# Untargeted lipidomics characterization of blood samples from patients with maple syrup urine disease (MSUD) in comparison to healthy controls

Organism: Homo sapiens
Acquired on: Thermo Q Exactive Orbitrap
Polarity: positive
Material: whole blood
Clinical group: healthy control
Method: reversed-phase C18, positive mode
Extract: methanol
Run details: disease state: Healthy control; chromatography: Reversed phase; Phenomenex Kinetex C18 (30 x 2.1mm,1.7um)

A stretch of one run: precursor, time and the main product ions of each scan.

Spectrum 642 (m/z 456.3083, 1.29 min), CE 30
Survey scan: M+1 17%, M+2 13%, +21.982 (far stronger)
| peak_mz | RA (%) |
| ---: | ---: |
| 86.0974 | 98 |
| 95.9848 | 81 |
| 155.0107 | 97 |
| 320.7580 | 100 |

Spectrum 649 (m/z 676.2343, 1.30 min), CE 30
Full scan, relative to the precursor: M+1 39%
| peak_mz | RA (%) |
| ---: | ---: |
| 77.0698 | 4 |
| 163.8014 | 4 |
| 334.3528 | 5 |
| 557.1617 | 39 |
| 616.1772 | 100 |
| 628.1289 | 4 |
| 638.4911 | 4 |

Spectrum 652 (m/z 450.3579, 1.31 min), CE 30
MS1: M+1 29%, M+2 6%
| peak_mz | RA (%) |
| ---: | ---: |
| 60.0818 | 21 |
| 67.0553 | 18 |
| 72.9458 | 9 |
| 81.0706 | 19 |
| 85.0293 | 100 |
| 95.0863 | 22 |
| 222.1134 | 11 |
| 322.0023 | 11 |
| 450.3572 | 73 |

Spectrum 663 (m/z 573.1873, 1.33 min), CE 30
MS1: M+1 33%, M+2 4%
| peak_mz | RA (%) |
| ---: | ---: |
| 55.4589 | 17 |
| 58.1754 | 19 |
| 59.0613 | 100 |
| 91.5546 | 85 |
| 94.2865 | 22 |
| 172.5084 | 24 |
| 180.8847 | 22 |

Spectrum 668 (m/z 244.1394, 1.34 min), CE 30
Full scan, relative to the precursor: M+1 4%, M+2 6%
| peak_mz | RA (%) |
| ---: | ---: |
| 101.0091 | 39 |
| 119.0195 | 100 |
| 124.0251 | 5 |
| 137.0298 | 25 |
| 142.0352 | 53 |
| 143.0558 | 5 |
| 160.0459 | 12 |
| 161.0663 | 80 |
| 171.8959 | 4 |
| 179.0768 | 39 |

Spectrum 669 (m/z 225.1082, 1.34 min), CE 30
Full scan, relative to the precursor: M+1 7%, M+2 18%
| peak_mz | RA (%) |
| ---: | ---: |
| 101.0089 | 22 |
| 112.0545 | 5 |
| 119.0194 | 73 |
| 124.0247 | 9 |
| 137.0301 | 27 |
| 142.0352 | 100 |
| 160.0462 | 39 |
| 161.0656 | 46 |
| 179.0768 | 33 |

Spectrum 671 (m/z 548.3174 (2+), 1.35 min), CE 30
| peak_mz | RA (%) |
| ---: | ---: |
| 76.0224 | 4 |
| 86.0973 | 6 |
| 91.5505 | 15 |
| 91.5568 | 10 |
| 139.1117 | 16 |
| 162.0227 | 4 |
| 179.0484 | 7 |
| 184.0735 | 100 |
| 982.0226 | 4 |
| 998.6491 | 4 |

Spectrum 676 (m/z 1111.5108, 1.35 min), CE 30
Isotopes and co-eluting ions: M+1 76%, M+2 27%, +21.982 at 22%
| peak_mz | RA (%) |
| ---: | ---: |
| 184.0736 | 27 |
| 222.9104 | 13 |
| 474.1925 | 14 |
| 551.7958 | 14 |
| 616.1764 | 100 |

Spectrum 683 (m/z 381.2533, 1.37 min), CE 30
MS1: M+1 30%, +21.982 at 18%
| peak_mz | RA (%) |
| ---: | ---: |
| 190.0869 | 100 |
| 190.1590 | 70 |
| 232.8047 | 14 |
| 308.2008 | 36 |
| 357.2322 | 15 |

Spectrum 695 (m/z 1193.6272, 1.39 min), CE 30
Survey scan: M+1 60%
| peak_mz | RA (%) |
| ---: | ---: |
| 91.5500 | 96 |
| 91.5555 | 100 |
| 146.6713 | 62 |
| 166.4522 | 55 |
| 395.9889 | 72 |
| 550.7387 | 58 |
| 766.1122 | 71 |

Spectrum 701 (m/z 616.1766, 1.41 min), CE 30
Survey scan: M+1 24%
| peak_mz | RA (%) |
| ---: | ---: |
| 68.9412 | 9 |
| 104.1078 | 43 |
| 354.6998 | 9 |
| 364.1426 | 11 |
| 459.2501 | 11 |
| 471.2113 | 10 |
| 557.1641 | 75 |
| 616.1782 | 100 |

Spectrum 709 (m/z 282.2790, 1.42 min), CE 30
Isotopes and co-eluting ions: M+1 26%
| peak_mz | RA (%) |
| ---: | ---: |
| 56.0506 | 15 |
| 81.0707 | 15 |
| 127.1119 | 13 |
| 282.2779 | 100 |

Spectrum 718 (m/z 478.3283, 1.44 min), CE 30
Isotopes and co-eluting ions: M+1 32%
| peak_mz | RA (%) |
| ---: | ---: |
| 86.0973 | 60 |
| 114.1331 | 23 |
| 179.1623 | 25 |
| 337.2733 | 65 |
| 478.3272 | 100 |

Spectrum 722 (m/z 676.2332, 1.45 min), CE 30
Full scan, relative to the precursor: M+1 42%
| peak_mz | RA (%) |
| ---: | ---: |
| 137.8484 | 3 |
| 184.0734 | 10 |
| 360.3206 | 4 |
| 374.2245 | 4 |
| 435.3626 | 3 |
| 472.7162 | 5 |
| 557.1640 | 30 |
| 616.1784 | 100 |

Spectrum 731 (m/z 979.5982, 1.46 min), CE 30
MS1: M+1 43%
| peak_mz | RA (%) |
| ---: | ---: |
| 155.0107 | 10 |
| 216.0632 | 4 |
| 282.2785 | 11 |
| 313.2738 | 100 |
| 341.3046 | 13 |
| 393.2389 | 7 |
| 436.2806 | 10 |
| 454.2885 | 8 |
| 671.7340 | 4 |
| 679.7395 | 4 |

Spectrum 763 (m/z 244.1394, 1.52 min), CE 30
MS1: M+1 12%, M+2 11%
| peak_mz | RA (%) |
| ---: | ---: |
| 101.0089 | 34 |
| 119.0195 | 100 |
| 124.0253 | 9 |
| 137.0296 | 33 |
| 142.0353 | 71 |
| 160.0461 | 16 |
| 161.0659 | 98 |
| 179.0768 | 56 |
| 184.0821 | 13 |
| 187.1893 | 6 |

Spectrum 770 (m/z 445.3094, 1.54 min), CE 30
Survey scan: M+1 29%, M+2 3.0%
| peak_mz | RA (%) |
| ---: | ---: |
| 59.0614 | 56 |
| 81.1101 | 15 |
| 163.1642 | 17 |
| 289.3036 | 19 |
| 324.2712 | 100 |
| 330.3992 | 16 |
| 342.2836 | 61 |
| 364.7937 | 18 |
| 415.6901 | 20 |
| 427.2991 | 65 |

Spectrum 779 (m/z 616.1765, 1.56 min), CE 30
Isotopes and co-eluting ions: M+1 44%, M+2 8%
| peak_mz | RA (%) |
| ---: | ---: |
| 148.8658 | 9 |
| 184.1371 | 9 |
| 373.2422 | 9 |
| 420.6677 | 10 |
| 557.1655 | 79 |
| 616.1791 | 100 |

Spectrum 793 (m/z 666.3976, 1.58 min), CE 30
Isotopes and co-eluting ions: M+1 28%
| peak_mz | RA (%) |
| ---: | ---: |
| 79.9016 | 22 |
| 95.0862 | 67 |
| 103.9007 | 28 |
| 127.8694 | 30 |
| 402.6819 | 33 |
| 481.3877 | 100 |

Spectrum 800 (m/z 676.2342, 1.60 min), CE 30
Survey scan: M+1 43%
| peak_mz | RA (%) |
| ---: | ---: |
| 184.0737 | 12 |
| 184.1164 | 5 |
| 281.1404 | 4 |
| 557.1635 | 39 |
| 607.9013 | 5 |
| 616.1788 | 100 |

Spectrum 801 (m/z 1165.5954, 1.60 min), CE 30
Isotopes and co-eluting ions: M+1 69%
| peak_mz | RA (%) |
| ---: | ---: |
| 184.0736 | 100 |
| 287.3004 | 28 |
| 346.8020 | 28 |
| 862.8694 | 27 |

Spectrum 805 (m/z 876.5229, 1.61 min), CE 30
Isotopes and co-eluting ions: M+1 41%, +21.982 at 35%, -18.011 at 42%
| peak_mz | RA (%) |
| ---: | ---: |
| 64.9859 | 99 |
| 77.9727 | 78 |
| 184.0735 | 94 |
| 266.2847 | 100 |
| 341.3040 | 84 |

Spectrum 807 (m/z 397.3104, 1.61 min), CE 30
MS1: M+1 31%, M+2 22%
| peak_mz | RA (%) |
| ---: | ---: |
| 166.8459 | 76 |
| 257.2301 | 89 |
| 273.1939 | 97 |
| 326.8163 | 100 |
| 397.3080 | 93 |

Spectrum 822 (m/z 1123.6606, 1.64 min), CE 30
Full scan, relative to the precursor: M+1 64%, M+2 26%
| peak_mz | RA (%) |
| ---: | ---: |
| 86.0972 | 9 |
| 125.0006 | 4 |
| 184.0737 | 100 |
| 258.1434 | 3 |
| 335.1515 | 4 |
| 354.0804 | 3 |
| 616.1755 | 6 |
| 807.9872 | 4 |
| 865.8567 | 4 |
| 958.0693 | 4 |

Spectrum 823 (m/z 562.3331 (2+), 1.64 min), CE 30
| peak_mz | RA (%) |
| ---: | ---: |
| 91.5546 | 16 |
| 162.0216 | 10 |
| 179.0486 | 11 |
| 184.0737 | 100 |
| 286.5480 | 9 |
| 359.9314 | 10 |
| 486.0357 | 9 |
| 566.2458 | 9 |
| 575.3871 | 9 |
| 864.1986 | 9 |

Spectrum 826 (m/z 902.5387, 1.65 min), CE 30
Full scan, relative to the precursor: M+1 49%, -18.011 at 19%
| peak_mz | RA (%) |
| ---: | ---: |
| 81.9236 | 55 |
| 85.1018 | 67 |
| 86.0301 | 66 |
| 184.0733 | 95 |
| 206.0748 | 70 |
| 229.1224 | 67 |
| 341.3066 | 100 |
| 580.7293 | 63 |

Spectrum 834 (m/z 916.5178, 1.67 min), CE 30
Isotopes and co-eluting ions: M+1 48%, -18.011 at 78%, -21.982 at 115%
| peak_mz | RA (%) |
| ---: | ---: |
| 320.3965 | 76 |
| 504.0530 | 79 |
| 519.7532 | 98 |
| 580.0522 | 100 |
| 604.8710 | 78 |
| 747.7159 | 87 |

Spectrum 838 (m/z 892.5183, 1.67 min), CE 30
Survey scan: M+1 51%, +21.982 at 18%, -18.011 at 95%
| peak_mz | RA (%) |
| ---: | ---: |
| 88.0399 | 55 |
| 155.0110 | 29 |
| 184.0736 | 35 |
| 199.9601 | 27 |
| 204.8225 | 24 |
| 213.0434 | 24 |
| 306.2270 | 25 |
| 341.3041 | 100 |
| 343.9970 | 27 |
| 579.3019 | 26 |

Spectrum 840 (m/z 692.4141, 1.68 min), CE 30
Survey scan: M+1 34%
| peak_mz | RA (%) |
| ---: | ---: |
| 79.0552 | 76 |
| 93.0702 | 53 |
| 107.0862 | 61 |
| 121.1018 | 48 |
| 131.0858 | 37 |
| 149.0963 | 62 |
| 184.0735 | 93 |
| 341.3049 | 100 |
| 489.3936 | 35 |
| 570.6575 | 37 |

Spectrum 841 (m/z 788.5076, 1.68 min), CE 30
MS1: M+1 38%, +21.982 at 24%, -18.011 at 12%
| peak_mz | RA (%) |
| ---: | ---: |
| 85.9505 | 16 |
| 112.0831 | 16 |
| 184.0737 | 100 |
| 304.2585 | 17 |
| 402.8066 | 20 |
| 629.4675 | 20 |
| 629.8168 | 18 |
| 633.2249 | 21 |
| 713.5919 | 17 |

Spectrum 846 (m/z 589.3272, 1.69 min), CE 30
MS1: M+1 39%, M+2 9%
| peak_mz | RA (%) |
| ---: | ---: |
| 59.0615 | 100 |
| 61.8967 | 2 |
| 75.9198 | 2 |
| 107.0647 | 3 |
| 175.1236 | 3 |
| 233.9597 | 3 |
| 315.0139 | 3 |
| 345.0044 | 3 |

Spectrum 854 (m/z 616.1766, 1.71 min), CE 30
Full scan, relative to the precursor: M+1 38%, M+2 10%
| peak_mz | RA (%) |
| ---: | ---: |
| 86.0971 | 18 |
| 241.2982 | 10 |
| 557.1616 | 52 |
| 616.1777 | 100 |

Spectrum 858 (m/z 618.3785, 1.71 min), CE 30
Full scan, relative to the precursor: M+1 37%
| peak_mz | RA (%) |
| ---: | ---: |
| 88.1129 | 100 |
| 166.9091 | 7 |
| 207.9984 | 21 |
| 253.8244 | 8 |
| 365.9139 | 8 |
| 366.1602 | 8 |
| 543.4342 | 10 |
| 554.6060 | 8 |

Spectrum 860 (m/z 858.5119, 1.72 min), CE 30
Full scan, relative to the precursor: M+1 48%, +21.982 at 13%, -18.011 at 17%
| peak_mz | RA (%) |
| ---: | ---: |
| 82.9380 | 28 |
| 184.0733 | 100 |
| 204.8164 | 22 |
| 341.3038 | 31 |
| 386.2325 | 25 |
| 651.6462 | 26 |
| 667.5504 | 27 |

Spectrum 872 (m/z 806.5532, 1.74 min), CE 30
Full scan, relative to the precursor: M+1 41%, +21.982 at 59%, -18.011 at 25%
| peak_mz | RA (%) |
| ---: | ---: |
| 62.8860 | 3 |
| 86.0973 | 6 |
| 184.0737 | 100 |
| 487.8281 | 5 |

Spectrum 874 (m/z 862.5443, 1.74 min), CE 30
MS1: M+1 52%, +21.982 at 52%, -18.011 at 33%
| peak_mz | RA (%) |
| ---: | ---: |
| 82.0013 | 6 |
| 84.8642 | 5 |
| 86.0972 | 10 |
| 180.9258 | 7 |
| 184.0735 | 100 |
| 326.8737 | 6 |
| 532.0535 | 6 |
| 683.9350 | 7 |

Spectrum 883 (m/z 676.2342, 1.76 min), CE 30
| peak_mz | RA (%) |
| ---: | ---: |
| 51.9231 | 3 |
| 54.9075 | 4 |
| 86.0975 | 10 |
| 87.9619 | 5 |
| 184.0738 | 66 |
| 188.9513 | 6 |
| 493.3479 | 19 |
| 540.7274 | 6 |
| 557.1627 | 38 |
| 616.1777 | 100 |

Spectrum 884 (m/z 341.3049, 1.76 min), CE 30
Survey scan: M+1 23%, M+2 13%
| peak_mz | RA (%) |
| ---: | ---: |
| 71.0867 | 75 |
| 95.0858 | 59 |
| 185.1624 | 58 |
| 341.3051 | 100 |

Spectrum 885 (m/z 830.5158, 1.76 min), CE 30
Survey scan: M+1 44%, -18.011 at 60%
| peak_mz | RA (%) |
| ---: | ---: |
| 86.0974 | 11 |
| 184.0734 | 100 |
| 206.9151 | 4 |
| 266.8927 | 4 |
| 290.8073 | 4 |
| 315.0310 | 4 |
| 474.0854 | 4 |

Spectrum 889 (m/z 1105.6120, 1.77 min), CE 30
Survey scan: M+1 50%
| peak_mz | RA (%) |
| ---: | ---: |
| 91.3554 | 31 |
| 91.5539 | 100 |
| 159.3896 | 33 |
| 165.7866 | 36 |
| 176.3775 | 30 |
| 250.9205 | 28 |
| 488.2288 | 34 |
| 905.3851 | 33 |

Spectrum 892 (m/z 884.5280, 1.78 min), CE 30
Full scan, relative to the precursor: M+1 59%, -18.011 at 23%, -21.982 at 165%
| peak_mz | RA (%) |
| ---: | ---: |
| 73.9936 | 33 |
| 113.0149 | 31 |
| 175.9729 | 34 |
| 184.0736 | 100 |
| 247.2456 | 36 |
| 325.7266 | 39 |

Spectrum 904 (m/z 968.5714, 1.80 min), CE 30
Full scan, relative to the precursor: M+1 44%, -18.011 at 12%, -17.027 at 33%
| peak_mz | RA (%) |
| ---: | ---: |
| 100.0698 | 22 |
| 120.9727 | 19 |
| 155.0104 | 56 |
| 184.0724 | 30 |
| 276.0190 | 26 |
| 341.3052 | 100 |
| 412.3685 | 27 |
| 559.7967 | 30 |
| 608.0326 | 24 |
| 640.4594 | 24 |

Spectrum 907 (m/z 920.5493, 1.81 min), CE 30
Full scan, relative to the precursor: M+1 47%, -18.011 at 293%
| peak_mz | RA (%) |
| ---: | ---: |
| 66.9658 | 56 |
| 71.9598 | 61 |
| 184.0740 | 100 |
| 331.9011 | 73 |
| 373.3545 | 70 |
| 482.7910 | 83 |
| 807.5774 | 90 |

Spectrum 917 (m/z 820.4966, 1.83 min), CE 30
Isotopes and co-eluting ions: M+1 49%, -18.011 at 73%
| peak_mz | RA (%) |
| ---: | ---: |
| 64.9921 | 9 |
| 88.0160 | 11 |
| 184.0735 | 100 |
| 313.2751 | 20 |
| 374.9059 | 13 |
| 632.5345 | 15 |

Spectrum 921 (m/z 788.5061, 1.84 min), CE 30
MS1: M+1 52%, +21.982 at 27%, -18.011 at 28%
| peak_mz | RA (%) |
| ---: | ---: |
| 86.0970 | 11 |
| 184.0736 | 100 |
| 622.7830 | 8 |
| 679.4122 | 9 |
| 764.5283 | 8 |

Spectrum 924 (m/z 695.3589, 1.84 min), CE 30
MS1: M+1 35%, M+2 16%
| peak_mz | RA (%) |
| ---: | ---: |
| 59.0614 | 100 |

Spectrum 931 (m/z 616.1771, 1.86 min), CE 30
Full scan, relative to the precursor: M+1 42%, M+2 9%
| peak_mz | RA (%) |
| ---: | ---: |
| 75.9651 | 8 |
| 171.2104 | 10 |
| 403.8779 | 10 |
| 557.1640 | 51 |
| 616.1758 | 100 |

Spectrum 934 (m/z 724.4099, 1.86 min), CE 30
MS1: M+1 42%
| peak_mz | RA (%) |
| ---: | ---: |
| 88.1129 | 100 |
| 91.5553 | 2 |

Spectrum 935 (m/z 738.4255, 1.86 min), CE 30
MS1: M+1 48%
| peak_mz | RA (%) |
| ---: | ---: |
| 60.0818 | 4 |
| 102.1284 | 100 |

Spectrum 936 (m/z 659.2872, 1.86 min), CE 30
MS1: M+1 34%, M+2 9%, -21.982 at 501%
| peak_mz | RA (%) |
| ---: | ---: |
| 53.8938 | 17 |
| 89.0603 | 43 |
| 100.9021 | 20 |
| 141.1522 | 21 |
| 166.8697 | 20 |
| 237.7921 | 23 |
| 257.1474 | 20 |
| 289.1734 | 20 |
| 659.2853 | 100 |

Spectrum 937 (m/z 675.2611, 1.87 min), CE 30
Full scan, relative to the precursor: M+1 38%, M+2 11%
| peak_mz | RA (%) |
| ---: | ---: |
| 175.8074 | 76 |
| 184.0743 | 100 |
| 229.7910 | 81 |
| 233.0345 | 86 |
| 236.0721 | 79 |
| 236.8986 | 95 |

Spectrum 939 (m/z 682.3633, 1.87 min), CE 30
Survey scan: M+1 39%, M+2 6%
| peak_mz | RA (%) |
| ---: | ---: |
| 50.9209 | 64 |
| 105.8653 | 87 |
| 177.0298 | 85 |
| 191.7836 | 81 |
| 453.4917 | 100 |

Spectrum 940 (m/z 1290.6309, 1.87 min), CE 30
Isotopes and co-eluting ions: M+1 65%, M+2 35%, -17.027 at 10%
| peak_mz | RA (%) |
| ---: | ---: |
| 441.2874 | 12 |
| 469.1024 | 12 |
| 502.8459 | 13 |
| 525.1790 | 49 |
| 530.0654 | 13 |
| 543.2733 | 12 |
| 581.2441 | 100 |
| 637.3072 | 86 |
| 654.3489 | 12 |
| 1272.3311 | 13 |

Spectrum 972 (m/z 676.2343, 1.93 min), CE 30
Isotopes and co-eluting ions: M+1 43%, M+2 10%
| peak_mz | RA (%) |
| ---: | ---: |
| 66.9575 | 4 |
| 71.0916 | 4 |
| 144.1476 | 4 |
| 184.0741 | 10 |
| 252.0075 | 6 |
| 518.3462 | 5 |
| 557.1630 | 36 |
| 616.1781 | 100 |

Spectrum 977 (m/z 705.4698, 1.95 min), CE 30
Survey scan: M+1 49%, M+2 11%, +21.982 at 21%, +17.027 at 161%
| peak_mz | RA (%) |
| ---: | ---: |
| 86.0974 | 19 |
| 184.0732 | 100 |
| 456.9111 | 19 |
| 467.3700 | 22 |

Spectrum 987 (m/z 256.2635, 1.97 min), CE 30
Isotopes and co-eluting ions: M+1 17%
| peak_mz | RA (%) |
| ---: | ---: |
| 62.6080 | 7 |
| 85.6550 | 7 |
| 91.5538 | 39 |
| 111.5855 | 9 |
| 123.3972 | 8 |
| 136.2778 | 7 |
| 252.9917 | 8 |
| 256.2634 | 100 |

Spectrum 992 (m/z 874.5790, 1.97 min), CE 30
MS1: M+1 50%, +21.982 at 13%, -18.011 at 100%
| peak_mz | RA (%) |
| ---: | ---: |
| 70.9344 | 2 |
| 86.0972 | 8 |
| 104.1077 | 3 |
| 125.0003 | 4 |
| 184.0735 | 100 |
| 185.0774 | 2 |
| 341.3021 | 3 |

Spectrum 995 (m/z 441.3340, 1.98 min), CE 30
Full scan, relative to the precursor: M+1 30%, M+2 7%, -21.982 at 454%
| peak_mz | RA (%) |
| ---: | ---: |
| 50.0640 | 12 |
| 173.9820 | 16 |
| 224.2343 | 16 |
| 328.3004 | 18 |
| 441.3321 | 100 |

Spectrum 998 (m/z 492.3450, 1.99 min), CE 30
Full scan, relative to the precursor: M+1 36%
| peak_mz | RA (%) |
| ---: | ---: |
| 75.3340 | 26 |
| 89.3124 | 26 |
| 91.5533 | 100 |
| 93.6719 | 27 |
| 131.7691 | 28 |
| 141.3175 | 32 |
| 234.9389 | 37 |
| 242.4669 | 32 |
| 247.2070 | 31 |
| 320.3304 | 36 |

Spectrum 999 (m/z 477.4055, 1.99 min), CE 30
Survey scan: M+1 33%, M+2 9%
| peak_mz | RA (%) |
| ---: | ---: |
| 59.0615 | 100 |
| 238.2102 | 18 |
| 345.1448 | 20 |
| 470.1342 | 20 |

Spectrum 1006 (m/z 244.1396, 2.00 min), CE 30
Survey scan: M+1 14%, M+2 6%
| peak_mz | RA (%) |
| ---: | ---: |
| 101.0090 | 35 |
| 119.0194 | 100 |
| 137.0297 | 32 |
| 142.0353 | 61 |
| 146.9686 | 7 |
| 160.0455 | 21 |
| 161.0661 | 94 |
| 179.0762 | 46 |
| 184.0819 | 7 |
| 190.0043 | 6 |

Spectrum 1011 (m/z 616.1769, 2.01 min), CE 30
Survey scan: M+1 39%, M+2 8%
| peak_mz | RA (%) |
| ---: | ---: |
| 294.6859 | 15 |
| 442.9846 | 15 |
| 471.5576 | 15 |
| 510.0665 | 15 |
| 519.6882 | 17 |
| 557.1636 | 86 |
| 569.0535 | 14 |
| 616.1827 | 100 |

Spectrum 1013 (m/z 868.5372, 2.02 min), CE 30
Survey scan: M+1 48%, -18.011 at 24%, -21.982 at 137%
| peak_mz | RA (%) |
| ---: | ---: |
| 67.0552 | 47 |
| 81.0708 | 64 |
| 105.0702 | 37 |
| 131.0856 | 46 |
| 184.0737 | 100 |
| 196.1124 | 37 |
| 324.0658 | 41 |
| 341.3055 | 60 |
| 507.9159 | 43 |
| 665.5131 | 60 |

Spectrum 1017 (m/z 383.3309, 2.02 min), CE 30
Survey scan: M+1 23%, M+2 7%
| peak_mz | RA (%) |
| ---: | ---: |
| 54.0715 | 17 |
| 81.0706 | 25 |
| 111.8862 | 21 |
| 341.8367 | 22 |
| 383.3308 | 100 |

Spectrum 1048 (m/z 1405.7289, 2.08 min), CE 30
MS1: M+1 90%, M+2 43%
| peak_mz | RA (%) |
| ---: | ---: |
| 130.8431 | 2 |
| 203.2320 | 3 |
| 396.7505 | 3 |
| 557.1642 | 9 |
| 616.1776 | 100 |
| 762.3142 | 3 |

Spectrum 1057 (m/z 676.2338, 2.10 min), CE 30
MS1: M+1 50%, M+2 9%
| peak_mz | RA (%) |
| ---: | ---: |
| 74.0680 | 6 |
| 159.1245 | 6 |
| 168.2181 | 6 |
| 183.0248 | 6 |
| 184.0739 | 9 |
| 402.9941 | 6 |
| 557.1647 | 30 |
| 616.1801 | 100 |

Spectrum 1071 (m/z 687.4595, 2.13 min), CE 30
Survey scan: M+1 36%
| peak_mz | RA (%) |
| ---: | ---: |
| 71.0864 | 53 |
| 95.0864 | 37 |
| 99.0809 | 45 |
| 179.1433 | 91 |
| 213.7593 | 31 |
| 277.2165 | 100 |
| 361.8689 | 34 |
| 445.8434 | 38 |
| 498.3339 | 35 |
| 589.4832 | 74 |

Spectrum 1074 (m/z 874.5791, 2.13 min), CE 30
| peak_mz | RA (%) |
| ---: | ---: |
| 86.0974 | 8 |
| 125.0002 | 3 |
| 184.0736 | 100 |

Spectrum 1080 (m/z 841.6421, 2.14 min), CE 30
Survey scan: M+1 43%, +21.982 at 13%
| peak_mz | RA (%) |
| ---: | ---: |
| 86.0974 | 7 |
| 125.0003 | 3 |
| 184.0736 | 100 |
| 185.0774 | 4 |

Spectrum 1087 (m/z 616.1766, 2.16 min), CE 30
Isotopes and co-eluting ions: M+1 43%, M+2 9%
| peak_mz | RA (%) |
| ---: | ---: |
| 78.9094 | 36 |
| 185.9117 | 32 |
| 206.1181 | 33 |
| 224.2064 | 34 |
| 247.8448 | 31 |
| 395.2752 | 34 |
| 557.1627 | 67 |
| 584.8665 | 36 |
| 600.2876 | 52 |
| 616.1710 | 100 |

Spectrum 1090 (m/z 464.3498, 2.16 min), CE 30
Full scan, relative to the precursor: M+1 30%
| peak_mz | RA (%) |
| ---: | ---: |
| 61.0495 | 4 |
| 88.1129 | 5 |
| 423.3238 | 100 |
| 441.3343 | 8 |

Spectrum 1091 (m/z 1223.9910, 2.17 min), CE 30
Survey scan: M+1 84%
| peak_mz | RA (%) |
| ---: | ---: |
| 423.3235 | 100 |
| 441.3330 | 5 |
| 483.3727 | 2 |
| 921.2859 | 2 |

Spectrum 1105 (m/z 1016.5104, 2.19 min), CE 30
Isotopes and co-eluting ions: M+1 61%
| peak_mz | RA (%) |
| ---: | ---: |
| 166.9213 | 4 |
| 221.7654 | 4 |
| 397.8646 | 4 |
| 557.1651 | 18 |
| 616.1789 | 100 |

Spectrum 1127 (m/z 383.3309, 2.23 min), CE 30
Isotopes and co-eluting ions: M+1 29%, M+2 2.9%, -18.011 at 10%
| peak_mz | RA (%) |
| ---: | ---: |
| 61.0901 | 7 |
| 81.0706 | 17 |
| 93.0702 | 9 |
| 103.0003 | 7 |
| 129.9742 | 7 |
| 246.7868 | 8 |
| 383.3302 | 100 |

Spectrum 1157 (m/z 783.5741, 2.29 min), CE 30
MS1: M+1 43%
| peak_mz | RA (%) |
| ---: | ---: |
| 89.8732 | 6 |
| 95.0493 | 7 |
| 184.0737 | 42 |
| 227.8279 | 8 |
| 301.1407 | 12 |
| 393.2971 | 100 |
| 413.2661 | 40 |
| 638.7106 | 9 |

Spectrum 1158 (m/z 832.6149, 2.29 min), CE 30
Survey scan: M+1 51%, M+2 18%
| peak_mz | RA (%) |
| ---: | ---: |
| 86.0972 | 5 |
| 125.0001 | 3 |
| 184.0736 | 100 |
| 185.0770 | 3 |

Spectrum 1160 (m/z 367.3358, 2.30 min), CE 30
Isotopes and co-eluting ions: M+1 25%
| peak_mz | RA (%) |
| ---: | ---: |
| 56.9416 | 17 |
| 81.0706 | 45 |
| 95.0863 | 28 |
| 124.8398 | 25 |
| 159.1174 | 43 |
| 317.9308 | 27 |
| 367.3357 | 100 |

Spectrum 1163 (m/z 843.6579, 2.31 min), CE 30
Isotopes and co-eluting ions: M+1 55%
| peak_mz | RA (%) |
| ---: | ---: |
| 86.0973 | 8 |
| 125.0001 | 4 |
| 184.0735 | 100 |
| 185.0766 | 2 |

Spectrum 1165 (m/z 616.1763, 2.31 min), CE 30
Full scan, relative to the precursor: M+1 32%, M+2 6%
| peak_mz | RA (%) |
| ---: | ---: |
| 97.0513 | 19 |
| 428.4174 | 22 |
| 557.1583 | 65 |
| 616.1748 | 100 |

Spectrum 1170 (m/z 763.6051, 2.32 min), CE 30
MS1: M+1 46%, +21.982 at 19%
| peak_mz | RA (%) |
| ---: | ---: |
| 133.0790 | 12 |
| 184.0738 | 86 |
| 393.2972 | 100 |
| 706.5256 | 14 |

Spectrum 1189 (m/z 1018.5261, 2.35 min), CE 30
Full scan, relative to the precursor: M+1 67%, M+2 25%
| peak_mz | RA (%) |
| ---: | ---: |
| 206.1350 | 2 |
| 245.9131 | 2 |
| 275.2498 | 2 |
| 407.4349 | 2 |
| 420.1987 | 2 |
| 557.1627 | 13 |
| 616.0768 | 4 |
| 616.1772 | 100 |
| 852.3196 | 2 |
| 939.6736 | 3 |

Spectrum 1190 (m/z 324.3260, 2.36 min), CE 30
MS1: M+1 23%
| peak_mz | RA (%) |
| ---: | ---: |
| 86.0972 | 3 |
| 141.0877 | 2 |
| 177.8945 | 2 |
| 324.3262 | 100 |

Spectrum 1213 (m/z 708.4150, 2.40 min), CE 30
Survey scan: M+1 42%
| peak_mz | RA (%) |
| ---: | ---: |
| 88.1129 | 100 |

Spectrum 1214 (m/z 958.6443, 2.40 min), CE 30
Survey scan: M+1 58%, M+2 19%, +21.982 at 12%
| peak_mz | RA (%) |
| ---: | ---: |
| 184.0731 | 12 |
| 215.1431 | 14 |
| 223.0523 | 38 |
| 271.2066 | 20 |
| 279.1143 | 36 |
| 335.1772 | 17 |
| 433.1519 | 21 |
| 453.1239 | 32 |
| 509.1856 | 91 |
| 621.3106 | 100 |

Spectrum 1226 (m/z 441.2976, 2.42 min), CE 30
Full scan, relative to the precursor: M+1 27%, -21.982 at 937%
| peak_mz | RA (%) |
| ---: | ---: |
| 73.9506 | 25 |
| 100.9417 | 27 |
| 154.9529 | 30 |
| 179.8308 | 37 |
| 256.0975 | 35 |
| 392.8604 | 34 |
| 441.2975 | 100 |

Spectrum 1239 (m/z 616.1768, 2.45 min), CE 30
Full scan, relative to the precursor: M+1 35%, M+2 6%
| peak_mz | RA (%) |
| ---: | ---: |
| 301.1562 | 28 |
| 379.0377 | 28 |
| 407.3249 | 32 |
| 557.1569 | 55 |
| 616.1766 | 100 |

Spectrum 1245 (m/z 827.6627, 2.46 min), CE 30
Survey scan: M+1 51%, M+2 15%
| peak_mz | RA (%) |
| ---: | ---: |
| 86.0973 | 8 |
| 125.0000 | 4 |
| 184.0736 | 100 |
| 185.0764 | 3 |

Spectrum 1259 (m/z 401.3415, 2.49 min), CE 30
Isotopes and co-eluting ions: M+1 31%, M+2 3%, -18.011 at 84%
| peak_mz | RA (%) |
| ---: | ---: |
| 88.8738 | 15 |
| 89.0848 | 16 |
| 240.2318 | 18 |
| 401.3402 | 100 |

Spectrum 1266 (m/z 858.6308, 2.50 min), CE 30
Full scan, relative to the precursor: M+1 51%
| peak_mz | RA (%) |
| ---: | ---: |
| 86.0974 | 6 |
| 184.0737 | 100 |
| 324.7747 | 4 |
| 548.5518 | 3 |
| 585.5996 | 4 |
| 800.5776 | 4 |
| 843.7322 | 4 |

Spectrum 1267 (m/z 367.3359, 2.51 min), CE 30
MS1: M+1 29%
| peak_mz | RA (%) |
| ---: | ---: |
| 71.0866 | 26 |
| 81.0708 | 47 |
| 133.1025 | 32 |
| 145.1015 | 31 |
| 159.1173 | 45 |
| 285.2990 | 33 |
| 291.2933 | 32 |
| 367.3357 | 100 |

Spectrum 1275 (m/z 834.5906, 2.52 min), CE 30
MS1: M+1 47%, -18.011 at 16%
| peak_mz | RA (%) |
| ---: | ---: |
| 184.0735 | 41 |
| 185.0759 | 4 |
| 224.2373 | 6 |
| 236.2375 | 100 |
| 254.2482 | 11 |
| 264.2689 | 44 |
| 282.2807 | 6 |
| 492.4761 | 10 |
| 637.8994 | 6 |
| 738.9234 | 4 |

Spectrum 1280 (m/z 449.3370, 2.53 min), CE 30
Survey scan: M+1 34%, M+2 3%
| peak_mz | RA (%) |
| ---: | ---: |
| 50.8874 | 5 |
| 59.0614 | 100 |
| 70.2871 | 5 |
| 77.4683 | 5 |
| 77.9740 | 5 |
| 91.5508 | 11 |
| 91.5559 | 10 |
| 133.2943 | 6 |
| 207.5433 | 6 |

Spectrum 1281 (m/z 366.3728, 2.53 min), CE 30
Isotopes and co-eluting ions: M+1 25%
| peak_mz | RA (%) |
| ---: | ---: |
| 92.9620 | 14 |
| 150.8676 | 13 |
| 284.2942 | 95 |
| 366.3730 | 100 |

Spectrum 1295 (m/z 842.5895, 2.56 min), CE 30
| peak_mz | RA (%) |
| ---: | ---: |
| 59.0614 | 100 |
| 86.0974 | 2 |
| 176.8499 | 3 |
| 184.0737 | 35 |
| 210.7771 | 2 |
| 293.0315 | 2 |

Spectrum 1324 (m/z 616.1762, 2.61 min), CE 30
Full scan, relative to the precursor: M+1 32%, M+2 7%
| peak_mz | RA (%) |
| ---: | ---: |
| 75.0489 | 31 |
| 117.9256 | 33 |
| 171.8259 | 36 |
| 336.9732 | 34 |
| 351.1273 | 34 |
| 468.7641 | 36 |
| 557.1614 | 100 |
| 616.1746 | 96 |

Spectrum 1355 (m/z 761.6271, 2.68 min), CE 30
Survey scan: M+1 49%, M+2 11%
| peak_mz | RA (%) |
| ---: | ---: |
| 86.0970 | 4 |
| 95.1064 | 3 |
| 106.1107 | 2 |
| 108.9107 | 3 |
| 125.0005 | 2 |
| 184.0737 | 100 |
| 250.0369 | 2 |
| 408.2257 | 3 |

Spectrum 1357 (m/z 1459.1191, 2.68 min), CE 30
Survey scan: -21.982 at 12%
| peak_mz | RA (%) |
| ---: | ---: |
| 125.0005 | 3 |
| 184.0737 | 100 |
| 756.5511 | 3 |

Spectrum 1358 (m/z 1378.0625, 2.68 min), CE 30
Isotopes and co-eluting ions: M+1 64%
| peak_mz | RA (%) |
| ---: | ---: |
| 125.0000 | 4 |
| 143.8539 | 3 |
| 184.0736 | 100 |
| 732.4519 | 4 |
| 1265.8591 | 3 |

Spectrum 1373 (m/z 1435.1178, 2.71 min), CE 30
| peak_mz | RA (%) |
| ---: | ---: |
| 125.0000 | 5 |
| 184.0736 | 100 |

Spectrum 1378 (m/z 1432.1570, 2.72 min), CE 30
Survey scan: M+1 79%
| peak_mz | RA (%) |
| ---: | ---: |
| 125.0004 | 5 |
| 173.1515 | 2 |
| 184.0736 | 100 |
| 222.9780 | 2 |
| 600.7889 | 3 |
| 600.8983 | 2 |
| 609.9857 | 3 |
| 650.2652 | 3 |
| 974.2574 | 3 |

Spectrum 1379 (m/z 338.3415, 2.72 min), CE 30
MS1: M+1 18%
| peak_mz | RA (%) |
| ---: | ---: |
| 78.9821 | 57 |
| 97.1023 | 65 |
| 111.1173 | 74 |
| 135.1172 | 54 |
| 303.3044 | 83 |
| 338.3410 | 100 |

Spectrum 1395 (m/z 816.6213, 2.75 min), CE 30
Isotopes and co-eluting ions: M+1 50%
| peak_mz | RA (%) |
| ---: | ---: |
| 86.0973 | 5 |
| 184.0736 | 100 |

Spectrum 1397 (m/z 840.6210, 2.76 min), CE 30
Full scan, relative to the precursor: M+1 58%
| peak_mz | RA (%) |
| ---: | ---: |
| 81.0706 | 2 |
| 86.0971 | 5 |
| 125.0003 | 3 |
| 184.0736 | 100 |
| 369.3361 | 2 |
| 655.5627 | 5 |

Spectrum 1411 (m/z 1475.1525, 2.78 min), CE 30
| peak_mz | RA (%) |
| ---: | ---: |
| 125.0001 | 5 |
| 184.0737 | 100 |
| 185.0772 | 8 |

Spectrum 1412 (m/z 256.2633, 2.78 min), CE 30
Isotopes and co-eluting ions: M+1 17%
| peak_mz | RA (%) |
| ---: | ---: |
| 91.4524 | 18 |
| 91.5543 | 53 |
| 142.5050 | 19 |
| 168.0603 | 16 |
| 256.2633 | 100 |

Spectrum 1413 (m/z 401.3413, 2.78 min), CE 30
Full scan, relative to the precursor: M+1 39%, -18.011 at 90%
| peak_mz | RA (%) |
| ---: | ---: |
| 71.0860 | 19 |
| 81.0705 | 20 |
| 123.1164 | 22 |
| 161.0598 | 18 |
| 383.3362 | 21 |
| 401.3412 | 100 |

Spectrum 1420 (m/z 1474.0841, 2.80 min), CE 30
| peak_mz | RA (%) |
| ---: | ---: |
| 125.0002 | 3 |
| 184.0736 | 100 |
| 758.5735 | 5 |

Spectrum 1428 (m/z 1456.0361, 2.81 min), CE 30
| peak_mz | RA (%) |
| ---: | ---: |
| 139.9421 | 18 |
| 184.0744 | 100 |
| 347.1560 | 21 |
| 575.4986 | 42 |
| 599.5076 | 44 |
| 1383.2258 | 21 |

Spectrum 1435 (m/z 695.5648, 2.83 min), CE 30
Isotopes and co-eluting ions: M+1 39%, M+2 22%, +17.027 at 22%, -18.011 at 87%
| peak_mz | RA (%) |
| ---: | ---: |
| 65.9373 | 5 |
| 81.0705 | 6 |
| 277.8907 | 5 |
| 348.7585 | 6 |
| 383.3312 | 100 |

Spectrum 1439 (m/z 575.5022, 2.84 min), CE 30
| peak_mz | RA (%) |
| ---: | ---: |
| 56.9780 | 71 |
| 58.9510 | 78 |
| 70.9100 | 66 |
| 138.0770 | 81 |
| 159.9053 | 95 |
| 207.1219 | 83 |
| 255.9980 | 89 |
| 294.2643 | 100 |
| 413.2867 | 94 |
| 431.2305 | 91 |

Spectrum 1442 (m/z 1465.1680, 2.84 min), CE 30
| peak_mz | RA (%) |
| ---: | ---: |
| 125.0003 | 4 |
| 184.0736 | 100 |

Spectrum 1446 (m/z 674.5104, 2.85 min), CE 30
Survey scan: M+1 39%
| peak_mz | RA (%) |
| ---: | ---: |
| 75.9203 | 65 |
| 212.1146 | 75 |
| 254.9367 | 73 |
| 311.2574 | 100 |
| 326.2595 | 75 |

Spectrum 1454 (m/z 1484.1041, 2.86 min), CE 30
| peak_mz | RA (%) |
| ---: | ---: |
| 125.0003 | 4 |
| 184.0735 | 100 |
| 760.5851 | 4 |

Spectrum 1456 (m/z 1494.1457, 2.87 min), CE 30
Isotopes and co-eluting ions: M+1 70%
| peak_mz | RA (%) |
| ---: | ---: |
| 125.0003 | 4 |
| 184.0736 | 100 |
| 760.5824 | 3 |

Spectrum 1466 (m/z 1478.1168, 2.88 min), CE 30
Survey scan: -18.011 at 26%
| peak_mz | RA (%) |
| ---: | ---: |
| 125.0003 | 5 |
| 184.0736 | 100 |
| 185.0773 | 5 |
| 760.5858 | 3 |
| 761.5908 | 3 |

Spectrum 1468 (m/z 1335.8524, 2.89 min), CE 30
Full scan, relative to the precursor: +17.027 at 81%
| peak_mz | RA (%) |
| ---: | ---: |
| 126.0555 | 25 |
| 138.0549 | 16 |
| 186.0763 | 16 |
| 204.0867 | 47 |
| 262.2530 | 100 |
| 263.2579 | 17 |
| 264.2686 | 87 |
| 628.6031 | 21 |
| 629.6112 | 20 |
| 798.5531 | 11 |

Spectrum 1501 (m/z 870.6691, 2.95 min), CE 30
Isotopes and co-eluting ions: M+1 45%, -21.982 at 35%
| peak_mz | RA (%) |
| ---: | ---: |
| 84.0915 | 2 |
| 86.0973 | 5 |
| 125.0009 | 3 |
| 184.0736 | 100 |

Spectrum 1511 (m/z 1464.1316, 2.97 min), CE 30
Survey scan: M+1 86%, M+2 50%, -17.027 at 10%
| peak_mz | RA (%) |
| ---: | ---: |
| 124.9863 | 3 |
| 125.0001 | 3 |
| 184.0736 | 100 |
| 185.0772 | 3 |
| 287.7293 | 3 |
| 341.2082 | 3 |
| 491.8302 | 3 |
| 715.4012 | 3 |
| 762.6021 | 4 |
